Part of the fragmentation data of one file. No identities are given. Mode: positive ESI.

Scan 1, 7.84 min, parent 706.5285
704.5222:999 706.5284:110

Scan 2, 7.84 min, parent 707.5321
704.5222:999 705.5255:438 707.5321:19

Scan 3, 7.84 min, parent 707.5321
184.0734:999 707.5351:959 185.0768:302 186.0778:187 86.0964:108 125.0000:50

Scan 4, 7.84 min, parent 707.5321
184.0735:999 707.5411:847 185.0768:214 86.0964:130

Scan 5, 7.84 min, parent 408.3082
250.1779:999 221.1750:922 81.0185:620 266.1727:305

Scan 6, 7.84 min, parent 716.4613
716.4623:999 657.3890:321 162.9557:125 86.0964:97 575.5027:83

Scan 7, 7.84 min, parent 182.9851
182.9851:999

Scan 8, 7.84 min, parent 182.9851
113.9637:999

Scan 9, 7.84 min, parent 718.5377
577.5186:999

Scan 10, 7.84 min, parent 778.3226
778.3227:999 507.2753:29 551.2646:22 566.2889:19 719.3110:12 608.5693:12

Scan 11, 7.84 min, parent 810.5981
810.5979:999 751.5244:175 146.9819:129 627.5320:87 86.0965:64 90.0676:47

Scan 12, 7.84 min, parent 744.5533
744.5536:999

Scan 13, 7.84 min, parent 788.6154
788.6154:999

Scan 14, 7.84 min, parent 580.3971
439.3781:999 580.3995:234

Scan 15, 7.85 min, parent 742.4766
742.4877:999 683.4138:283 559.4326:125 86.0964:84 162.9558:59 146.9819:33 684.4177:18 601.5163:13 95.0855:6 560.4357:6 109.1015:6

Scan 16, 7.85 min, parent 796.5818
720.5165:999 580.3968:873 721.5197:431 782.5666:429 581.4006:294 796.5822:224 783.5705:201 722.5225:101 784.5737:63 582.4011:45 716.5215:37

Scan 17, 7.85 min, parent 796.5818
796.5816:999 88.5100:47

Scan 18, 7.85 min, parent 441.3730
441.3765:999 81.0700:981 95.0855:935 109.1012:862 107.0855:700 69.0699:699

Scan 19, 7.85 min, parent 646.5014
646.5020:999 71.8341:48

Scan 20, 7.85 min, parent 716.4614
716.4626:999 657.3896:310 162.9558:116 86.0965:91 575.5026:81

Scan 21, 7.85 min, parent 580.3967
439.3782:999 580.3973:153

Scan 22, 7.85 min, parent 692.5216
692.5214:999

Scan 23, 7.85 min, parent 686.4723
686.4724:999

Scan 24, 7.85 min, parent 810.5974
202.0777:999 228.1957:137 203.0809:130 244.1907:81 226.1801:68 229.1992:20 810.5974:12 245.1939:10

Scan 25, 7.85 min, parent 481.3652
202.0777:999 481.3652:161 441.3729:101 442.3757:34 439.3778:22

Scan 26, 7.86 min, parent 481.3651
481.3651:999

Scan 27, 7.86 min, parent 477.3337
477.3335:999

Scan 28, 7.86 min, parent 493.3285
493.3286:999

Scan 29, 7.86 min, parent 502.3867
502.3866:999 55.8210:49

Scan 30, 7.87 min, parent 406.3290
406.3290:999

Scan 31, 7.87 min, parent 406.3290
406.3288:999 360.3237:193

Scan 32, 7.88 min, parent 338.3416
338.3421:999 69.0699:598

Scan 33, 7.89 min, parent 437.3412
81.0699:999 437.3449:928 149.0961:888 95.0855:863 107.0855:648 109.1011:585 67.0542:546 93.0699:537 69.0699:453 105.0699:429 119.0855:359 69.0336:317 133.1013:310 145.1012:308 419.3309:306 55.0543:288

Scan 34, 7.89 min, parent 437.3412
437.3465:999 109.1012:925 107.0856:592 81.0699:570 149.0963:569 67.0543:549 93.0699:519 95.0856:510 105.0700:408 119.0855:404 419.3312:401 133.1015:358 147.1167:327 121.1011:317 69.0700:317 137.0964:307 145.1015:299

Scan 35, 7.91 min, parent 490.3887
490.3909:999

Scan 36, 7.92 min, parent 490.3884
490.3889:999

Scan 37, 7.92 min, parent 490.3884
490.3932:999

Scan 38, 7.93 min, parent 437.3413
419.3315:999

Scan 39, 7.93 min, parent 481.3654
481.3654:999 479.3514:532

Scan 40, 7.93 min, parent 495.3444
495.3443:999

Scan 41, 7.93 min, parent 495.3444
495.3438:999 479.3941:99

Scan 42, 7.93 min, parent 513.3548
513.3549:999

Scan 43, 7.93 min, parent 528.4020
528.4022:999 58.7117:49

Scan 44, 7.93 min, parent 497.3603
497.3591:999

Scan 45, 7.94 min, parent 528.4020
528.4025:999 58.7117:49

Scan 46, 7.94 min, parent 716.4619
716.4620:999 657.3889:351 162.9558:138 86.0964:93 575.5034:60

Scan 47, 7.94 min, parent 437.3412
437.3450:999 149.0961:215 419.3310:182 109.1012:100 95.0855:92 81.0699:88

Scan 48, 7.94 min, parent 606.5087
606.5087:999 468.4041:198

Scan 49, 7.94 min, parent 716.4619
700.4884:999 664.4909:726 701.4918:344 665.4941:292 686.4724:100 702.4950:87 666.4972:64 687.4759:40 716.4623:36 703.4984:14 650.6447:13 667.5002:12

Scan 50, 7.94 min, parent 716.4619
716.4621:999 657.3891:341 162.9558:132 86.0965:93 575.5013:47

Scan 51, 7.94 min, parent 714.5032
202.0777:999 704.5222:853 705.5253:365 700.4885:282 678.5064:260 664.4909:220 203.0809:132 701.4917:114 679.5096:99 706.5283:90 665.4942:87 646.5013:54 528.4020:29 686.4727:28 680.5121:26 702.4946:25 506.4200:23 624.5191:23

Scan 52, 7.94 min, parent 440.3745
440.3745:999

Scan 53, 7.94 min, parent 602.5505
602.5563:999 164.0084:485 584.5563:484 290.2478:447 93.0699:406

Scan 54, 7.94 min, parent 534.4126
534.4129:999 59.3796:49

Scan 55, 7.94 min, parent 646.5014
646.5018:999 462.3558:7

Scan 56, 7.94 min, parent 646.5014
646.5016:999 71.8341:48

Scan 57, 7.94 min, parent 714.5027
714.5016:999

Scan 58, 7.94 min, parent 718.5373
718.5472:999 549.4874:735 577.5183:725 184.0734:621 170.0578:176 422.2664:173 86.0965:115

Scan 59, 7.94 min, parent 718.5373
577.5184:999 718.5430:866 184.0734:731 549.4874:691 422.2664:182 170.0578:164 86.0964:134

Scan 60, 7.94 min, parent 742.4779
726.5040:999 727.5073:437 664.4910:307 700.4883:272 665.4943:119 701.4916:108 728.5104:105 740.4831:60 686.4725:44 742.4779:44 666.4970:30 702.4949:25 729.5139:17 687.4763:15 716.4622:13
